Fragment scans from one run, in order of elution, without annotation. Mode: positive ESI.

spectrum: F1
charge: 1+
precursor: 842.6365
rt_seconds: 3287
mz_array: [824.9667, 784.7452, 783.7826, 701.6937, 657.7173, 656.7789, 655.7371, 184.0950]
intensity_array: [3.2, 9.2, 10.3, 42.5, 100.0, 6.9, 4.2, 4.0]

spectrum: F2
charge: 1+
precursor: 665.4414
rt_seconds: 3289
mz_array: [648.6351, 647.6407, 630.6202, 609.4725, 608.6172, 607.6245, 602.7858, 553.5624, 336.0187, 184.0926]
intensity_array: [75.4, 100.0, 44.8, 90.7, 15.6, 11.4, 11.0, 9.1, 13.9, 20.8]

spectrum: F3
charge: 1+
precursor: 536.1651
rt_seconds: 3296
mz_array: [415.0378, 359.0294, 344.9774, 341.0187, 326.9667, 299.0624, 281.0518, 223.0643, 221.0851, 149.0453]
intensity_array: [49.7, 14.0, 25.3, 15.6, 12.7, 85.3, 100.0, 12.5, 15.6, 61.7]

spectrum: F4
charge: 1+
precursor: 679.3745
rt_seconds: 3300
mz_array: [662.2961, 660.8117, 623.5431, 323.3361, 322.0423, 305.3162, 184.0435]
intensity_array: [64.6, 4.9, 3.3, 100.0, 46.1, 20.1, 4.1]

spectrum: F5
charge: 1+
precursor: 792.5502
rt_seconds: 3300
mz_array: [651.6221, 607.6333, 606.6495, 605.7225, 183.9810]
intensity_array: [100.0, 40.0, 9.1, 5.5, 14.3]

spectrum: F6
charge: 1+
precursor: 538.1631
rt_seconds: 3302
mz_array: [417.0348, 346.9738, 301.0590, 300.0620, 299.0616, 283.0483, 282.0516, 281.0511, 151.0415, 149.0448]
intensity_array: [100.0, 26.5, 91.1, 39.3, 76.3, 94.9, 41.6, 88.7, 25.3, 90.4]

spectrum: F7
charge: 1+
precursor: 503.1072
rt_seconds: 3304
mz_array: [415.0368, 344.9766, 341.0176, 326.9659, 299.0618, 281.0511, 221.0844, 167.0554, 149.0448, 147.0657]
intensity_array: [12.1, 43.6, 12.2, 20.8, 57.5, 65.4, 19.2, 16.4, 100.0, 17.0]

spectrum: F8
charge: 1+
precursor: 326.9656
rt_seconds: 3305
mz_array: [318.1243, 309.2896, 281.2590, 251.1422, 249.8612, 229.1712, 197.1747, 181.1560, 174.9634, 133.0831]
intensity_array: [15.1, 46.6, 19.6, 100.0, 15.1, 9.7, 13.7, 11.5, 18.4, 25.9]

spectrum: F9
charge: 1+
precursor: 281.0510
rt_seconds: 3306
mz_array: [269.0182, 267.0614, 264.9850, 263.2705, 254.7939, 208.2510, 189.1848, 148.9582, 97.1355, 95.0286]
intensity_array: [44.5, 41.2, 48.3, 100.0, 14.0, 31.0, 7.0, 11.3, 23.7, 15.1]

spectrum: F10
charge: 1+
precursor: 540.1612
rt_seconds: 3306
mz_array: [419.0322, 303.0563, 302.0591, 301.0589, 285.0457, 284.0489, 283.0483, 281.0512, 151.0416, 149.0448]
intensity_array: [84.6, 39.6, 30.2, 93.2, 44.7, 36.5, 100.0, 30.3, 53.8, 69.8]

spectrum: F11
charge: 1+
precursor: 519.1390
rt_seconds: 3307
mz_array: [344.9764, 341.0171, 326.9661, 299.0615, 281.0510, 225.0430, 221.0842, 167.0554, 149.0448, 147.0652]
intensity_array: [31.7, 10.0, 20.0, 87.2, 100.0, 10.9, 12.8, 11.7, 92.4, 14.8]

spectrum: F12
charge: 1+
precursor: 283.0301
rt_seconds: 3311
mz_array: [268.9881, 268.1400, 267.0851, 265.3278, 248.2133, 247.2486, 153.0690, 152.1281, 143.1147, 138.9610]
intensity_array: [8.0, 9.1, 7.6, 100.0, 12.1, 16.7, 7.1, 9.4, 13.0, 8.1]

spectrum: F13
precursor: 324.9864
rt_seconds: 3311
mz_array: [324.9865, 309.9614, 265.9905]
intensity_array: [100.0, 0.8, 0.5]

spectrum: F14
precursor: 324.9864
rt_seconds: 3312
mz_array: [307.3708, 279.2580, 264.9852, 264.2307, 235.2885, 204.8656, 177.1988, 156.1206, 139.1503, 123.0524]
intensity_array: [100.0, 11.9, 17.8, 9.6, 12.9, 10.7, 14.5, 9.1, 12.1, 10.3]

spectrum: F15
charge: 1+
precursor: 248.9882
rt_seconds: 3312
mz_array: [239.0144, 231.1785, 203.2345, 193.1172, 176.0314, 165.0612, 160.1276, 149.1803, 135.1603, 118.0903]
intensity_array: [39.7, 100.0, 19.2, 23.3, 12.8, 22.1, 18.9, 15.8, 42.9, 77.3]

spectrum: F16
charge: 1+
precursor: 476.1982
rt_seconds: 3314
mz_array: [369.1218, 299.0617, 295.1030, 281.0511, 239.0950, 225.0430, 221.0844, 207.0324, 149.0448, 147.0656]
intensity_array: [27.5, 43.6, 49.5, 48.0, 40.4, 79.0, 100.0, 13.7, 75.2, 14.1]

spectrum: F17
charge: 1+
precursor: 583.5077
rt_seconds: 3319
mz_array: [583.5129, 471.3013, 279.2682, 135.1169, 121.1010, 109.1009, 107.0854, 97.0645, 95.0852, 93.0696]
intensity_array: [51.8, 24.2, 100.0, 17.9, 24.0, 15.5, 14.8, 18.8, 30.6, 15.1]

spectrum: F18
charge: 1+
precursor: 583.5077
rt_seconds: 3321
mz_array: [565.5034, 547.4146, 527.4083, 509.5143, 491.4906, 285.2086, 279.2276, 269.1967, 267.1710, 203.1021]
intensity_array: [38.4, 6.3, 26.2, 8.2, 13.5, 14.2, 100.0, 16.8, 6.5, 9.9]

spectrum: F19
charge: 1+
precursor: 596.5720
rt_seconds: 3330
mz_array: [579.6812, 578.7606, 578.1412, 561.5699, 540.9200, 539.3089, 538.5856, 520.6821, 328.3497, 236.8665]
intensity_array: [13.1, 20.2, 10.1, 5.2, 4.3, 5.7, 100.0, 61.8, 3.8, 3.2]

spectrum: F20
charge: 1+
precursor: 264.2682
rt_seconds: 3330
mz_array: [205.2403, 136.0187, 133.0701, 132.1072, 123.0460, 121.0150, 109.0393, 95.1151, 91.0663, 82.0328]
intensity_array: [8.9, 11.3, 69.8, 100.0, 9.6, 9.6, 17.5, 14.3, 10.5, 14.4]

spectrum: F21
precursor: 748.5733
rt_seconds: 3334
mz_array: [705.4757, 186.0775, 185.0768, 184.0733]
intensity_array: [4.0, 10.8, 24.6, 100.0]

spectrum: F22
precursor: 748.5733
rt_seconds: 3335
mz_array: [730.6579, 705.5766, 704.5890, 624.6064, 385.3020, 364.3056, 186.0056, 184.9854, 183.9866]
intensity_array: [3.9, 6.9, 7.5, 5.6, 7.0, 14.9, 6.8, 22.4, 100.0]

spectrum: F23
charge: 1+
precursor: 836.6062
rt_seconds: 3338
mz_array: [777.7281, 754.7599, 651.6568, 186.0898, 185.0392, 184.0238]
intensity_array: [8.1, 4.7, 16.7, 9.7, 26.4, 100.0]

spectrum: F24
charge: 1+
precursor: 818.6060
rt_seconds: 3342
mz_array: [759.5494, 677.6149, 635.5339, 633.6694, 183.9736]
intensity_array: [18.6, 32.5, 4.5, 6.5, 100.0]

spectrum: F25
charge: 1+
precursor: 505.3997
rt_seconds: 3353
mz_array: [488.5078, 487.5764, 486.6730, 417.2362, 283.1549, 282.2487, 281.1259, 266.2603, 265.3283, 137.1535]
intensity_array: [14.4, 100.0, 12.8, 11.6, 9.9, 10.6, 6.5, 8.7, 7.6, 7.8]

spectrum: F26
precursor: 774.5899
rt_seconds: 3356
mz_array: [731.6390, 730.6286, 650.6658, 649.6616, 390.3445, 186.0158, 185.0061, 184.0228]
intensity_array: [10.5, 12.4, 4.1, 3.2, 6.0, 5.6, 21.4, 100.0]

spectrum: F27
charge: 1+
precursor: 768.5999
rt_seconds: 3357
mz_array: [709.5647, 627.6314, 184.0290]
intensity_array: [10.6, 100.0, 46.4]

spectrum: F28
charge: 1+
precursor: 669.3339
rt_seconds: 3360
mz_array: [652.2963, 650.8928, 340.0493, 295.3048, 277.2968]
intensity_array: [83.6, 6.2, 32.6, 100.0, 14.5]

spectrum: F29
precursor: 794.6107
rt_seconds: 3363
mz_array: [735.5391, 653.6512, 652.9955, 614.6973, 611.5910, 184.0046]
intensity_array: [28.6, 100.0, 13.1, 4.0, 7.6, 52.7]

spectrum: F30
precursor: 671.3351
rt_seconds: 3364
mz_array: [654.3811, 653.1332, 342.0341, 341.0641, 340.0975, 296.3160, 295.3083, 278.2570, 277.2774]
intensity_array: [100.0, 14.4, 18.3, 9.4, 5.9, 16.2, 60.3, 5.2, 5.1]

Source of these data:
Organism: Homo sapiens
Acquired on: LTQ Orbitrap Velos
Time: 24 h
Method: lipidomics LC-MS/MS, positive mode, HSS T3, LTQ Orbitrap Velos
Treatment: mock infection (no virus)
Material: primary lung fibroblasts
Study: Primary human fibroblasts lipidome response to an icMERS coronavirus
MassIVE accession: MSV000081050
